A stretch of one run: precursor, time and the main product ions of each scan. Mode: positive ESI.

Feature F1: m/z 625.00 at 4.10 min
mz=103.054 RelativeIntensity=63 | mz=105.070 RelativeIntensity=79 | mz=120.081 RelativeIntensity=135 | mz=128.050 RelativeIntensity=64 | mz=146.060 RelativeIntensity=318 | mz=147.065 RelativeIntensity=39 | mz=166.050 RelativeIntensity=75 | mz=166.086 RelativeIntensity=49 | mz=192.067 RelativeIntensity=55 | mz=196.112 RelativeIntensity=46 | mz=222.128 RelativeIntensity=55 | mz=250.123 RelativeIntensity=55 | mz=268.134 RelativeIntensity=69 | mz=296.129 RelativeIntensity=40 | mz=296.201 RelativeIntensity=628 | mz=297.204 RelativeIntensity=148 | mz=355.201 RelativeIntensity=999 | mz=356.205 RelativeIntensity=201

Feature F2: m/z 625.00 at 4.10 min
mz=103.054 RelativeIntensity=54 | mz=105.070 RelativeIntensity=68 | mz=110.060 RelativeIntensity=46 | mz=120.081 RelativeIntensity=111 | mz=128.051 RelativeIntensity=53 | mz=146.060 RelativeIntensity=261 | mz=166.050 RelativeIntensity=101 | mz=192.067 RelativeIntensity=51 | mz=194.097 RelativeIntensity=54 | mz=196.112 RelativeIntensity=133 | mz=222.128 RelativeIntensity=45 | mz=250.123 RelativeIntensity=50 | mz=268.134 RelativeIntensity=59 | mz=281.178 RelativeIntensity=71 | mz=296.201 RelativeIntensity=999 | mz=297.205 RelativeIntensity=199 | mz=355.202 RelativeIntensity=599 | mz=356.205 RelativeIntensity=169

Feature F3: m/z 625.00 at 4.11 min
mz=146.060 RelativeIntensity=63 | mz=166.051 RelativeIntensity=39 | mz=194.097 RelativeIntensity=39 | mz=196.112 RelativeIntensity=106 | mz=281.178 RelativeIntensity=59 | mz=296.201 RelativeIntensity=999 | mz=297.205 RelativeIntensity=205 | mz=355.202 RelativeIntensity=175 | mz=356.206 RelativeIntensity=42

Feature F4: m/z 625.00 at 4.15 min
mz=91.055 RelativeIntensity=31 | mz=112.113 RelativeIntensity=38 | mz=196.112 RelativeIntensity=62 | mz=277.105 RelativeIntensity=58 | mz=281.177 RelativeIntensity=33 | mz=293.137 RelativeIntensity=44 | mz=296.201 RelativeIntensity=999 | mz=297.204 RelativeIntensity=210 | mz=312.196 RelativeIntensity=136 | mz=338.211 RelativeIntensity=57 | mz=340.228 RelativeIntensity=239 | mz=341.230 RelativeIntensity=52 | mz=348.217 RelativeIntensity=60 | mz=475.326 RelativeIntensity=113

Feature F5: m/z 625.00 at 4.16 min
mz=91.054 RelativeIntensity=75 | mz=112.112 RelativeIntensity=102 | mz=196.113 RelativeIntensity=71 | mz=253.142 RelativeIntensity=67 | mz=277.105 RelativeIntensity=139 | mz=293.136 RelativeIntensity=115 | mz=296.201 RelativeIntensity=999 | mz=297.204 RelativeIntensity=208 | mz=310.181 RelativeIntensity=72 | mz=312.196 RelativeIntensity=395 | mz=313.199 RelativeIntensity=79 | mz=338.211 RelativeIntensity=72 | mz=340.227 RelativeIntensity=718 | mz=341.157 RelativeIntensity=87 | mz=341.231 RelativeIntensity=165 | mz=348.217 RelativeIntensity=111 | mz=475.326 RelativeIntensity=215 | mz=606.384 RelativeIntensity=69

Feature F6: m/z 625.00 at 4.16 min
mz=91.054 RelativeIntensity=101 | mz=112.112 RelativeIntensity=128 | mz=253.140 RelativeIntensity=85 | mz=277.105 RelativeIntensity=177 | mz=283.152 RelativeIntensity=93 | mz=293.136 RelativeIntensity=154 | mz=296.201 RelativeIntensity=616 | mz=297.204 RelativeIntensity=122 | mz=310.179 RelativeIntensity=123 | mz=312.196 RelativeIntensity=651 | mz=313.199 RelativeIntensity=138 | mz=328.191 RelativeIntensity=86 | mz=340.227 RelativeIntensity=999 | mz=341.157 RelativeIntensity=114 | mz=341.230 RelativeIntensity=232 | mz=436.223 RelativeIntensity=97 | mz=475.325 RelativeIntensity=152 | mz=525.287 RelativeIntensity=187

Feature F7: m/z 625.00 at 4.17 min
mz=91.054 RelativeIntensity=89 | mz=112.112 RelativeIntensity=126 | mz=253.142 RelativeIntensity=82 | mz=277.105 RelativeIntensity=147 | mz=283.151 RelativeIntensity=94 | mz=293.137 RelativeIntensity=153 | mz=296.201 RelativeIntensity=331 | mz=310.180 RelativeIntensity=121 | mz=312.196 RelativeIntensity=685 | mz=313.199 RelativeIntensity=144 | mz=328.190 RelativeIntensity=80 | mz=340.227 RelativeIntensity=999 | mz=341.158 RelativeIntensity=93 | mz=341.230 RelativeIntensity=222 | mz=436.223 RelativeIntensity=140 | mz=525.288 RelativeIntensity=523 | mz=526.292 RelativeIntensity=126 | mz=539.268 RelativeIntensity=76

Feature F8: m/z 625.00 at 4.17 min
mz=91.055 RelativeIntensity=73 | mz=112.112 RelativeIntensity=104 | mz=277.105 RelativeIntensity=126 | mz=283.152 RelativeIntensity=62 | mz=293.136 RelativeIntensity=143 | mz=296.201 RelativeIntensity=200 | mz=310.180 RelativeIntensity=100 | mz=312.196 RelativeIntensity=484 | mz=313.199 RelativeIntensity=93 | mz=328.190 RelativeIntensity=73 | mz=340.227 RelativeIntensity=841 | mz=341.157 RelativeIntensity=64 | mz=341.231 RelativeIntensity=195 | mz=436.222 RelativeIntensity=131 | mz=525.288 RelativeIntensity=999 | mz=526.291 RelativeIntensity=230 | mz=539.267 RelativeIntensity=89 | mz=541.262 RelativeIntensity=71

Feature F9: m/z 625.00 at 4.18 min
mz=91.054 RelativeIntensity=40 | mz=112.112 RelativeIntensity=58 | mz=133.088 RelativeIntensity=46 | mz=277.105 RelativeIntensity=73 | mz=293.136 RelativeIntensity=97 | mz=296.202 RelativeIntensity=90 | mz=310.180 RelativeIntensity=39 | mz=312.196 RelativeIntensity=161 | mz=328.191 RelativeIntensity=46 | mz=340.227 RelativeIntensity=447 | mz=341.230 RelativeIntensity=103 | mz=436.223 RelativeIntensity=61 | mz=488.308 RelativeIntensity=55 | mz=525.288 RelativeIntensity=999 | mz=526.291 RelativeIntensity=223 | mz=527.293 RelativeIntensity=45 | mz=539.267 RelativeIntensity=58 | mz=541.261 RelativeIntensity=68

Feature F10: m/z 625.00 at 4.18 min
mz=91.055 RelativeIntensity=33 | mz=112.113 RelativeIntensity=43 | mz=133.088 RelativeIntensity=46 | mz=277.105 RelativeIntensity=51 | mz=293.137 RelativeIntensity=83 | mz=296.201 RelativeIntensity=50 | mz=312.196 RelativeIntensity=58 | mz=328.191 RelativeIntensity=40 | mz=340.227 RelativeIntensity=310 | mz=341.230 RelativeIntensity=69 | mz=488.308 RelativeIntensity=50 | mz=503.306 RelativeIntensity=37 | mz=525.288 RelativeIntensity=999 | mz=525.520 RelativeIntensity=34 | mz=526.292 RelativeIntensity=224 | mz=527.294 RelativeIntensity=45 | mz=539.267 RelativeIntensity=43 | mz=541.262 RelativeIntensity=67

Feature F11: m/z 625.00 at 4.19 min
mz=112.112 RelativeIntensity=35 | mz=133.087 RelativeIntensity=46 | mz=277.105 RelativeIntensity=52 | mz=293.136 RelativeIntensity=81 | mz=296.201 RelativeIntensity=40 | mz=328.192 RelativeIntensity=34 | mz=340.228 RelativeIntensity=268 | mz=341.158 RelativeIntensity=32 | mz=341.231 RelativeIntensity=62 | mz=377.215 RelativeIntensity=32 | mz=488.308 RelativeIntensity=63 | mz=503.307 RelativeIntensity=37 | mz=525.288 RelativeIntensity=999 | mz=525.520 RelativeIntensity=36 | mz=526.292 RelativeIntensity=231 | mz=527.294 RelativeIntensity=46 | mz=539.267 RelativeIntensity=39 | mz=541.262 RelativeIntensity=71

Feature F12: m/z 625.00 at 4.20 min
mz=112.112 RelativeIntensity=35 | mz=133.088 RelativeIntensity=45 | mz=219.134 RelativeIntensity=37 | mz=277.106 RelativeIntensity=52 | mz=293.137 RelativeIntensity=78 | mz=296.202 RelativeIntensity=32 | mz=340.227 RelativeIntensity=315 | mz=341.157 RelativeIntensity=33 | mz=341.231 RelativeIntensity=74 | mz=377.214 RelativeIntensity=31 | mz=488.308 RelativeIntensity=83 | mz=503.306 RelativeIntensity=39 | mz=525.288 RelativeIntensity=999 | mz=525.520 RelativeIntensity=36 | mz=526.292 RelativeIntensity=218 | mz=527.293 RelativeIntensity=44 | mz=539.267 RelativeIntensity=35 | mz=541.263 RelativeIntensity=71

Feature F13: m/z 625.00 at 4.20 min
mz=112.112 RelativeIntensity=34 | mz=133.087 RelativeIntensity=45 | mz=219.134 RelativeIntensity=38 | mz=277.105 RelativeIntensity=54 | mz=293.136 RelativeIntensity=69 | mz=340.227 RelativeIntensity=528 | mz=341.157 RelativeIntensity=34 | mz=341.230 RelativeIntensity=121 | mz=377.214 RelativeIntensity=35 | mz=435.219 RelativeIntensity=31 | mz=488.308 RelativeIntensity=87 | mz=502.298 RelativeIntensity=48 | mz=503.305 RelativeIntensity=44 | mz=525.288 RelativeIntensity=999 | mz=525.520 RelativeIntensity=37 | mz=526.291 RelativeIntensity=227 | mz=527.293 RelativeIntensity=44 | mz=541.262 RelativeIntensity=71

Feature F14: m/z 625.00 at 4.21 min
mz=133.087 RelativeIntensity=44 | mz=277.105 RelativeIntensity=49 | mz=293.137 RelativeIntensity=48 | mz=340.227 RelativeIntensity=712 | mz=341.231 RelativeIntensity=167 | mz=377.215 RelativeIntensity=36 | mz=488.308 RelativeIntensity=59 | mz=502.298 RelativeIntensity=65 | mz=503.304 RelativeIntensity=44 | mz=525.288 RelativeIntensity=999 | mz=525.520 RelativeIntensity=38 | mz=526.291 RelativeIntensity=231 | mz=527.293 RelativeIntensity=47 | mz=541.262 RelativeIntensity=69

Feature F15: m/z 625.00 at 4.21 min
mz=133.087 RelativeIntensity=56 | mz=277.105 RelativeIntensity=43 | mz=293.137 RelativeIntensity=39 | mz=340.228 RelativeIntensity=638 | mz=341.231 RelativeIntensity=153 | mz=377.215 RelativeIntensity=40 | mz=502.298 RelativeIntensity=53 | mz=503.306 RelativeIntensity=55 | mz=525.289 RelativeIntensity=999 | mz=526.292 RelativeIntensity=217 | mz=527.295 RelativeIntensity=36 | mz=541.262 RelativeIntensity=91

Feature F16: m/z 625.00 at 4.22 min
mz=133.087 RelativeIntensity=58 | mz=340.227 RelativeIntensity=307 | mz=341.231 RelativeIntensity=72 | mz=377.215 RelativeIntensity=37 | mz=503.306 RelativeIntensity=49 | mz=525.288 RelativeIntensity=999 | mz=526.291 RelativeIntensity=230 | mz=527.290 RelativeIntensity=32 | mz=541.262 RelativeIntensity=86

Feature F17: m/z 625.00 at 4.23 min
mz=133.087 RelativeIntensity=43 | mz=340.227 RelativeIntensity=121 | mz=377.214 RelativeIntensity=33 | mz=503.306 RelativeIntensity=33 | mz=525.288 RelativeIntensity=999 | mz=526.292 RelativeIntensity=229 | mz=527.292 RelativeIntensity=34 | mz=541.262 RelativeIntensity=63

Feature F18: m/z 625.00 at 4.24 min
mz=112.112 RelativeIntensity=141 | mz=192.175 RelativeIntensity=78 | mz=208.113 RelativeIntensity=78 | mz=226.123 RelativeIntensity=92 | mz=291.121 RelativeIntensity=77 | mz=293.137 RelativeIntensity=129 | mz=294.185 RelativeIntensity=202 | mz=310.180 RelativeIntensity=109 | mz=341.157 RelativeIntensity=104 | mz=377.215 RelativeIntensity=175 | mz=391.193 RelativeIntensity=181 | mz=421.239 RelativeIntensity=104 | mz=435.220 RelativeIntensity=98 | mz=525.288 RelativeIntensity=999 | mz=526.291 RelativeIntensity=217 | mz=539.267 RelativeIntensity=78 | mz=541.263 RelativeIntensity=71 | mz=620.398 RelativeIntensity=211

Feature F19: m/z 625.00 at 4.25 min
mz=91.055 RelativeIntensity=226 | mz=112.112 RelativeIntensity=473 | mz=192.175 RelativeIntensity=275 | mz=208.112 RelativeIntensity=239 | mz=226.123 RelativeIntensity=272 | mz=291.121 RelativeIntensity=250 | mz=293.137 RelativeIntensity=420 | mz=294.185 RelativeIntensity=536 | mz=310.181 RelativeIntensity=307 | mz=341.158 RelativeIntensity=226 | mz=377.215 RelativeIntensity=676 | mz=391.194 RelativeIntensity=574 | mz=411.198 RelativeIntensity=210 | mz=421.240 RelativeIntensity=464 | mz=435.219 RelativeIntensity=255 | mz=525.288 RelativeIntensity=999 | mz=526.292 RelativeIntensity=216 | mz=620.399 RelativeIntensity=666

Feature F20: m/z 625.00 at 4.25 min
mz=91.054 RelativeIntensity=243 | mz=112.112 RelativeIntensity=480 | mz=149.024 RelativeIntensity=253 | mz=192.175 RelativeIntensity=323 | mz=208.112 RelativeIntensity=247 | mz=226.124 RelativeIntensity=288 | mz=291.120 RelativeIntensity=233 | mz=293.137 RelativeIntensity=452 | mz=294.185 RelativeIntensity=369 | mz=310.180 RelativeIntensity=314 | mz=377.214 RelativeIntensity=999 | mz=391.194 RelativeIntensity=582 | mz=411.196 RelativeIntensity=306 | mz=421.240 RelativeIntensity=492 | mz=435.220 RelativeIntensity=282 | mz=525.288 RelativeIntensity=303 | mz=620.399 RelativeIntensity=766 | mz=621.402 RelativeIntensity=234

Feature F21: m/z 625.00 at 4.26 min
mz=91.055 RelativeIntensity=229 | mz=112.112 RelativeIntensity=480 | mz=149.023 RelativeIntensity=380 | mz=192.175 RelativeIntensity=298 | mz=208.111 RelativeIntensity=222 | mz=226.123 RelativeIntensity=264 | mz=291.121 RelativeIntensity=250 | mz=293.137 RelativeIntensity=401 | mz=310.180 RelativeIntensity=277 | mz=311.149 RelativeIntensity=252 | mz=330.206 RelativeIntensity=252 | mz=377.215 RelativeIntensity=999 | mz=391.194 RelativeIntensity=427 | mz=411.198 RelativeIntensity=309 | mz=421.240 RelativeIntensity=314 | mz=475.326 RelativeIntensity=213 | mz=620.399 RelativeIntensity=848 | mz=621.402 RelativeIntensity=264

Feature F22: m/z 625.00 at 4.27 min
mz=91.055 RelativeIntensity=202 | mz=112.112 RelativeIntensity=469 | mz=149.024 RelativeIntensity=471 | mz=192.175 RelativeIntensity=279 | mz=193.085 RelativeIntensity=206 | mz=208.113 RelativeIntensity=207 | mz=226.123 RelativeIntensity=258 | mz=291.121 RelativeIntensity=242 | mz=293.137 RelativeIntensity=343 | mz=310.180 RelativeIntensity=253 | mz=311.147 RelativeIntensity=227 | mz=330.206 RelativeIntensity=495 | mz=365.123 RelativeIntensity=360 | mz=377.214 RelativeIntensity=721 | mz=391.194 RelativeIntensity=344 | mz=411.197 RelativeIntensity=290 | mz=620.399 RelativeIntensity=999 | mz=621.401 RelativeIntensity=330

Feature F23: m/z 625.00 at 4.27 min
mz=91.055 RelativeIntensity=143 | mz=112.112 RelativeIntensity=359 | mz=121.029 RelativeIntensity=145 | mz=149.024 RelativeIntensity=475 | mz=192.175 RelativeIntensity=202 | mz=226.123 RelativeIntensity=171 | mz=279.098 RelativeIntensity=146 | mz=291.120 RelativeIntensity=205 | mz=293.137 RelativeIntensity=211 | mz=310.180 RelativeIntensity=177 | mz=311.148 RelativeIntensity=178 | mz=330.206 RelativeIntensity=541 | mz=365.122 RelativeIntensity=505 | mz=377.214 RelativeIntensity=401 | mz=391.194 RelativeIntensity=264 | mz=411.198 RelativeIntensity=204 | mz=620.399 RelativeIntensity=999 | mz=621.401 RelativeIntensity=322

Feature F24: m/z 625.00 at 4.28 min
mz=91.054 RelativeIntensity=145 | mz=112.112 RelativeIntensity=295 | mz=121.029 RelativeIntensity=139 | mz=149.023 RelativeIntensity=439 | mz=192.175 RelativeIntensity=147 | mz=226.123 RelativeIntensity=127 | mz=291.121 RelativeIntensity=193 | mz=293.137 RelativeIntensity=135 | mz=310.181 RelativeIntensity=157 | mz=320.222 RelativeIntensity=127 | mz=330.206 RelativeIntensity=424 | mz=365.121 RelativeIntensity=721 | mz=366.125 RelativeIntensity=129 | mz=377.214 RelativeIntensity=309 | mz=391.194 RelativeIntensity=246 | mz=411.197 RelativeIntensity=166 | mz=620.398 RelativeIntensity=999 | mz=621.402 RelativeIntensity=331

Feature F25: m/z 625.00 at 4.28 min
mz=91.054 RelativeIntensity=126 | mz=112.112 RelativeIntensity=252 | mz=121.029 RelativeIntensity=152 | mz=149.023 RelativeIntensity=450 | mz=193.084 RelativeIntensity=130 | mz=256.190 RelativeIntensity=152 | mz=291.121 RelativeIntensity=214 | mz=310.180 RelativeIntensity=129 | mz=320.222 RelativeIntensity=117 | mz=330.205 RelativeIntensity=254 | mz=365.121 RelativeIntensity=941 | mz=366.125 RelativeIntensity=167 | mz=377.214 RelativeIntensity=323 | mz=391.193 RelativeIntensity=268 | mz=411.198 RelativeIntensity=135 | mz=508.298 RelativeIntensity=125 | mz=620.399 RelativeIntensity=999 | mz=621.402 RelativeIntensity=329

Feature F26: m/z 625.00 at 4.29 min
mz=91.055 RelativeIntensity=110 | mz=112.112 RelativeIntensity=214 | mz=121.029 RelativeIntensity=157 | mz=149.024 RelativeIntensity=455 | mz=193.084 RelativeIntensity=112 | mz=204.982 RelativeIntensity=114 | mz=291.121 RelativeIntensity=208 | mz=310.181 RelativeIntensity=110 | mz=365.121 RelativeIntensity=999 | mz=366.125 RelativeIntensity=164 | mz=377.215 RelativeIntensity=339 | mz=391.194 RelativeIntensity=207 | mz=411.197 RelativeIntensity=118 | mz=461.217 RelativeIntensity=122 | mz=508.298 RelativeIntensity=147 | mz=609.309 RelativeIntensity=123 | mz=620.400 RelativeIntensity=891 | mz=621.402 RelativeIntensity=279

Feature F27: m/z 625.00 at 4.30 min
mz=112.112 RelativeIntensity=177 | mz=121.029 RelativeIntensity=155 | mz=149.023 RelativeIntensity=491 | mz=204.981 RelativeIntensity=131 | mz=291.121 RelativeIntensity=217 | mz=320.223 RelativeIntensity=125 | mz=335.142 RelativeIntensity=120 | mz=365.121 RelativeIntensity=999 | mz=366.125 RelativeIntensity=162 | mz=377.214 RelativeIntensity=265 | mz=391.193 RelativeIntensity=121 | mz=411.197 RelativeIntensity=104 | mz=461.218 RelativeIntensity=173 | mz=475.325 RelativeIntensity=100 | mz=508.299 RelativeIntensity=229 | mz=609.308 RelativeIntensity=114 | mz=620.399 RelativeIntensity=735 | mz=621.403 RelativeIntensity=244

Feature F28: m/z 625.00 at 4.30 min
mz=112.112 RelativeIntensity=178 | mz=121.029 RelativeIntensity=181 | mz=149.024 RelativeIntensity=518 | mz=204.981 RelativeIntensity=135 | mz=230.191 RelativeIntensity=111 | mz=279.116 RelativeIntensity=112 | mz=279.162 RelativeIntensity=126 | mz=291.121 RelativeIntensity=202 | mz=320.222 RelativeIntensity=174 | mz=365.121 RelativeIntensity=999 | mz=366.124 RelativeIntensity=167 | mz=377.214 RelativeIntensity=175 | mz=461.217 RelativeIntensity=153 | mz=475.325 RelativeIntensity=123 | mz=508.299 RelativeIntensity=354 | mz=544.254 RelativeIntensity=132 | mz=620.399 RelativeIntensity=791 | mz=621.402 RelativeIntensity=263

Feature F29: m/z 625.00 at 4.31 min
mz=112.113 RelativeIntensity=154 | mz=121.029 RelativeIntensity=142 | mz=149.024 RelativeIntensity=424 | mz=204.981 RelativeIntensity=115 | mz=230.190 RelativeIntensity=147 | mz=279.116 RelativeIntensity=117 | mz=279.162 RelativeIntensity=178 | mz=291.121 RelativeIntensity=172 | mz=320.222 RelativeIntensity=217 | mz=365.121 RelativeIntensity=934 | mz=366.125 RelativeIntensity=167 | mz=461.217 RelativeIntensity=111 | mz=475.325 RelativeIntensity=140 | mz=500.264 RelativeIntensity=119 | mz=508.299 RelativeIntensity=385 | mz=544.254 RelativeIntensity=200 | mz=620.399 RelativeIntensity=999 | mz=621.402 RelativeIntensity=328

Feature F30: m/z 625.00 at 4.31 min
mz=91.054 RelativeIntensity=88 | mz=112.112 RelativeIntensity=141 | mz=149.024 RelativeIntensity=269 | mz=216.175 RelativeIntensity=91 | mz=230.190 RelativeIntensity=133 | mz=279.117 RelativeIntensity=142 | mz=279.162 RelativeIntensity=182 | mz=291.121 RelativeIntensity=165 | mz=294.185 RelativeIntensity=105 | mz=320.222 RelativeIntensity=210 | mz=365.121 RelativeIntensity=894 | mz=366.124 RelativeIntensity=147 | mz=475.325 RelativeIntensity=178 | mz=500.264 RelativeIntensity=143 | mz=508.299 RelativeIntensity=297 | mz=544.254 RelativeIntensity=237 | mz=620.399 RelativeIntensity=999 | mz=621.402 RelativeIntensity=319

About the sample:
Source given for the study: cover crops
Preparation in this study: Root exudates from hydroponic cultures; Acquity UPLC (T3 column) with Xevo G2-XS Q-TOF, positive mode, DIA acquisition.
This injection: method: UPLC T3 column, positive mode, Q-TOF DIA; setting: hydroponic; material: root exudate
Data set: CoverCrop RootExudates LCMS/MS DIA
